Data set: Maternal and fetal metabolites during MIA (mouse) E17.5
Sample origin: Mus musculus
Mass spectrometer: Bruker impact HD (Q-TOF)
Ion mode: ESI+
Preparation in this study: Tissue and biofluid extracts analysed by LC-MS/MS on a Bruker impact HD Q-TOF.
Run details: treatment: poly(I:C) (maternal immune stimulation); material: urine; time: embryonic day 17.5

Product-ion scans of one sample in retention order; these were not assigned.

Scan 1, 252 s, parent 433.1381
strong (>30%): 228.0614
medium (5-30%): 431.1913 373.3217 349.1809 285.0830 272.9694 271.0628 257.0789 229.0587 206.0828 186.0762 131.0490
weak (<5%): 415.1583 367.1349 361.9707 346.1118 262.0424 181.0365

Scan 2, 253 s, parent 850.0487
strong (>30%): 850.0486 808.0027
medium (5-30%): 831.0836 809.0088 807.9066 783.0294 761.1659 731.9959 656.0192 655.9751 606.9684 581.0481 543.9496 452.9429 247.0026
weak (<5%): 530.1639 359.9993 329.1285

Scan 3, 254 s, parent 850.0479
strong (>30%): 808.0035
medium (5-30%): 850.0485 808.9932 675.9797 621.6077 593.4212 543.9496 245.9366
weak (<5%): 808.9080 749.1427 638.4699 600.1324 567.7341 549.0377 541.9377 453.1988 232.9216 227.0008

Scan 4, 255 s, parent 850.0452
strong (>30%): 808.0042
medium (5-30%): 850.0480 809.0421 808.9521 807.9116 695.9689 675.9749 563.9642 543.9963 543.9637 531.2155 513.9821 431.9460 356.0912
weak (<5%): 545.8965 543.8542 435.0717 111.9724

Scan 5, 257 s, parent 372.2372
strong (>30%): 372.2386
medium (5-30%): 370.1616 363.9705 357.0132 356.1341 353.1017 347.0533 329.0347 275.1755 235.1468 228.0861 181.0475 170.0643 133.1016 133.0667 121.0982 103.0286 85.0255

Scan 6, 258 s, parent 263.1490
strong (>30%): 113.0583
medium (5-30%): 242.0433 241.0486 223.0620 211.0158 192.9568 163.1116 161.0963 159.0793 150.0659 135.0825 114.0627
weak (<5%): 217.0904 203.0740 190.9034 158.1146 157.0844 97.9902

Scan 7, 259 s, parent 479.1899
strong (>30%): 285.1469 267.1400
medium (5-30%): 476.2990 476.2631 405.4059 316.1106 303.1577 301.0689 286.1534 274.0116 270.1300 159.0790 152.0720 147.0814 142.0569 141.0294 136.0674 133.0643

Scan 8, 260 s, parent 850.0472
strong (>30%): 850.0499 807.9974
medium (5-30%): 809.0002 807.8878 790.9773 787.0984 696.9861 695.9974 675.9828 576.9965 563.9678 543.9560 471.9726 378.9886 378.1051 314.1274 299.0250 210.1098

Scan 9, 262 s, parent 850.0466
strong (>30%): 850.0489 808.0000
medium (5-30%): 811.0037 809.0151 808.9965 781.5530 760.8530 734.9999 693.9971 676.9823 675.9753 635.9581 543.9572 467.0663 411.9380 409.0039 248.1021 175.9901

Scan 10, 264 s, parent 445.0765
strong (>30%): 445.0768 269.0438
medium (5-30%): 270.0464 241.0476 213.0541 197.0617
weak (<5%): 443.2471 443.1215 329.1297 273.0763 271.0426 268.9876 268.9402 242.0488 226.0597 225.0578 169.7874 123.0437

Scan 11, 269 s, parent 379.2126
strong (>30%): 379.2174 121.0641
medium (5-30%): 377.2679 343.1888 307.1627 293.1177 282.1522 281.0767 279.1646 267.1764 265.1584 247.1303 205.1268 197.1009 183.1237 173.1345 163.0894 147.1235

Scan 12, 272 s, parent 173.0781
strong (>30%): 173.0762 150.0130
medium (5-30%): 151.0058 149.9458 144.0988 142.9960 139.1198 132.0044 131.9825 84.9609 82.8916
